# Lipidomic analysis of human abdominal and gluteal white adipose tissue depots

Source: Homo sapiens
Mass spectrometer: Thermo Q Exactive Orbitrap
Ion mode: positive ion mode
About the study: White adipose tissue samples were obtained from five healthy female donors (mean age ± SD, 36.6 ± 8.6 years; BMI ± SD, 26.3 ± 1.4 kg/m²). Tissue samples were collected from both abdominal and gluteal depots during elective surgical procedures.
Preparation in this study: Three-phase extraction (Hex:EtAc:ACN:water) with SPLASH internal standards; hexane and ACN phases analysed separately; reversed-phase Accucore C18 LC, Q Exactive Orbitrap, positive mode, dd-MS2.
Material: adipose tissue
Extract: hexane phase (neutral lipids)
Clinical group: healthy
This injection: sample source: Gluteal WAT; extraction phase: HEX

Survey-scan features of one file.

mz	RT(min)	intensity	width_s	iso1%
660.4866	5.08	5.9e5	66	-
769.5486	5.08	3.5e5	69	80
533.7196	5.08	2.0e5	61	-
660.9878	5.08	1.9e5	64	-
788.6111	5.08	1.5e5	85	-
705.0142	5.08	1.4e5	77	-
373.9006	5.08	9.7e4	392	-
476.3080	5.08	8.2e4	88	-
747.5358	5.12	5.5e5	77	39
395.3893	5.12	1.6e5	16	-
504.3693	5.12	1.3e5	56	-
412.4160	5.12	1.0e5	19	-
740.6402	5.12	5.8e4	61	-
725.5224	5.17	8.2e5	72	-
628.1963	5.17	7.9e5	16	53
340.3946	5.17	5.1e5	114	23
317.3056	5.17	1.7e5	29	-
1168.8530	5.17	9.6e4	56	-
342.3738	5.17	6.5e4	13	-
703.5093	5.21	1.1e6	72	73
378.3587	5.21	1.0e5	45	-
298.3111	5.21	7.4e4	13	-
283.2272	5.21	6.1e4	16	-
444.4422	5.26	5.9e5	32	32
1080.8006	5.26	1.8e5	64	61
683.0012	5.26	1.7e5	56	-
700.5583	5.26	1.3e5	82	-
497.4255	5.26	7.6e4	37	-
431.8592	5.26	6.8e4	240	-
681.4961	5.30	1.3e6	77	75
572.4343	5.30	5.3e5	59	-
656.5307	5.30	1.2e5	72	-
550.4206	5.35	4.8e5	67	-
310.3111	5.35	3.2e5	27	-
474.3803	5.35	1.9e5	174	32
512.4684	5.35	1.7e5	11	-
565.4061	5.35	1.6e5	13	-
441.8885	5.35	1.0e5	488	-
1125.8306	5.35	9.4e4	64	-
476.3590	5.35	7.9e4	32	-
415.1068	5.35	7.2e4	219	-
470.8530	5.35	7.1e4	21	-
483.8796	5.39	5.0e5	67	41
463.3193	5.39	4.3e5	11	-
966.6311	5.39	3.0e5	16	-
550.9221	5.39	1.4e5	67	-
612.5051	5.39	1.2e5	88	-
698.5946	5.39	7.0e4	56	-
616.4605	5.44	5.6e5	80	38
1036.7741	5.44	2.4e5	69	-
328.3217	5.44	1.6e5	171	-
524.4535	5.44	1.2e5	114	-
413.3047	5.44	6.9e4	13	-
955.5925	5.48	1.6e6	16	70
518.4066	5.48	1.5e5	200	-
452.3384	5.48	7.7e4	98	-
803.5450	5.53	1.0e6	11	44
483.3781	5.53	9.9e5	64	21
422.3274	5.53	8.9e5	43	30
454.2939	5.53	5.8e5	35	36
798.5931	5.53	2.0e5	13	-
594.9484	5.53	1.8e5	69	-
306.8525	5.53	1.8e5	563	-
572.9352	5.53	1.7e5	64	-
1124.8272	5.53	1.3e5	77	-
480.3695	5.53	1.2e5	45	-
521.3834	5.53	1.0e5	104	-
479.3358	5.53	8.4e4	32	-
299.2224	5.53	8.1e4	320	-
764.6417	5.53	7.7e4	21	-
486.3802	5.53	7.6e4	57	-
378.2497	5.57	9.6e5	493	-
540.4275	5.57	5.3e5	11	-
948.7213	5.57	3.6e5	62	53
450.3589	5.57	2.9e5	81	-
391.2588	5.57	2.2e5	19	-
391.3118	5.57	2.0e5	27	-
261.1492	5.57	1.9e5	19	-
356.9104	5.57	1.8e5	694	-
840.6568	5.57	1.8e5	16	-
424.8982	5.57	1.7e5	713	-
845.6135	5.57	1.7e5	21	-
481.2560	5.57	1.7e5	13	-
480.4274	5.57	1.4e5	75	-
413.2960	5.57	1.2e5	35	-
294.2412	5.57	1.1e5	77	-
750.6271	5.57	8.5e4	40	-
340.3584	5.57	7.8e4	170	-
544.4233	5.57	7.6e4	27	-
688.4996	5.57	7.2e4	24	-
308.2803	5.57	7.0e4	261	-
288.9227	5.61	5.7e5	763	-
461.3646	5.61	5.1e5	64	54
458.4215	5.61	4.5e5	13	-
259.1548	5.61	3.5e5	498	-
659.2889	5.61	1.4e5	88	-
504.3903	5.61	1.3e5	395	-
528.9090	5.61	1.2e5	56	-
507.3684	5.61	1.1e5	29	-
365.2786	5.61	1.0e5	13	-
554.4795	5.66	8.6e5	13	36
904.6950	5.66	4.6e5	59	51
642.5320	5.66	7.9e4	21	-
767.6600	5.66	7.8e4	24	-
528.4275	5.66	7.2e4	21	-
391.8301	5.66	6.8e4	200	-
402.3585	5.70	1.5e6	11	-
783.5760	5.70	1.2e6	13	52
860.6685	5.70	5.8e5	56	51
816.6424	5.70	5.5e5	56	52
301.2379	5.70	5.3e5	8	-
430.3901	5.70	4.6e5	11	-
992.7474	5.70	3.1e5	59	55
436.4004	5.70	2.4e5	16	-
1037.7777	5.70	1.5e5	67	-
505.3911	5.75	1.4e6	64	55
451.3196	5.75	4.4e5	13	-
473.3013	5.75	2.2e5	11	-
478.1794	5.75	2.1e5	54	42
476.3091	5.75	7.6e4	86	-
824.6629	5.79	2.3e5	27	64
386.4002	5.79	1.5e5	43	-
427.2832	5.79	1.3e5	27	-
451.3624	5.79	8.7e4	59	-
753.6449	5.79	7.3e4	24	-
392.3742	5.84	2.3e5	16	-
298.3111	5.84	1.6e5	27	-
405.3010	5.84	1.0e5	59	-
375.3476	5.84	8.3e4	54	-
483.8436	5.84	8.1e4	254	-
932.6271	5.88	4.9e5	14	57
829.6181	5.88	2.9e5	22	55
938.5855	5.88	1.7e5	11	-
953.5551	5.88	1.5e5	14	-
499.0804	5.88	7.1e4	35	-
504.3615	5.93	1.2e6	59	29
772.6163	5.93	5.3e5	56	45
538.1463	5.93	7.2e4	32	-
476.3302	5.97	1.3e6	62	31
728.5896	5.97	5.4e5	51	42
519.3607	5.97	9.6e4	48	-
279.1807	5.97	9.0e4	67	-
269.1755	5.97	5.9e4	46	-
459.3034	6.02	9.2e5	62	29
338.3423	6.02	9.1e5	11	-
684.5632	6.02	4.1e5	54	44
331.3212	6.02	1.4e5	14	-
642.4721	6.02	8.5e4	232	-
544.4232	6.02	7.6e4	22	-
702.2153	6.06	8.4e5	14	63
395.2892	6.06	1.1e5	285	-
458.3491	6.06	6.9e4	32	-
894.8072	6.06	6.1e4	14	-
481.2853	6.11	4.6e5	59	31
392.2662	6.11	1.9e5	211	-
364.3583	6.11	1.6e5	22	-
497.2593	6.11	1.4e5	48	-
490.3464	6.11	1.4e5	46	-
506.3697	6.11	7.6e4	35	-
640.5370	6.15	3.8e5	57	40
596.5111	6.15	3.5e5	54	-
457.2727	6.20	5.4e5	51	32
454.4631	6.20	1.0e5	24	-
507.3679	6.20	7.2e4	46	-
571.4613	6.20	6.9e4	19	-
371.2805	6.20	6.8e4	30	-
580.4180	6.20	6.1e4	22	-
261.1121	6.20	6.0e4	43	-
476.3547	6.24	3.6e5	11	-
513.0963	6.24	5.9e4	24	-
464.3751	6.29	1.4e6	51	33
376.3156	6.29	5.4e5	16	61
751.6220	6.29	2.9e5	24	-
354.3013	6.29	2.8e5	14	45
597.5143	6.29	1.4e5	49	-
565.4060	6.33	1.0e6	14	43
801.5547	6.33	3.4e5	14	-
822.4838	6.33	2.1e5	11	-
293.1747	6.33	9.4e4	83	-
546.4380	6.33	9.2e4	67	-
432.3012	6.38	7.4e5	11	-
324.3269	6.38	1.5e5	62	-
273.2625	6.38	1.3e5	557	-
656.5105	6.38	9.1e4	30	-
391.8302	6.38	6.4e4	24	-
916.7984	6.38	6.4e4	38	-
552.4849	6.42	3.9e5	51	32
659.2889	6.42	1.3e5	64	-
509.4621	6.42	1.1e5	48	-
307.8575	6.42	1.1e5	426	-
423.3271	6.47	3.2e5	11	-
551.3940	6.47	1.1e5	27	-
283.2273	6.47	7.5e4	107	-
602.4287	6.47	5.7e4	22	-
450.3381	6.51	9.2e5	11	34
472.3198	6.51	5.6e5	8	-
674.4130	6.51	7.9e4	299	-
552.3939	6.51	7.0e4	30	-
427.8478	6.51	6.8e4	32	-
712.6098	6.51	6.6e4	48	-
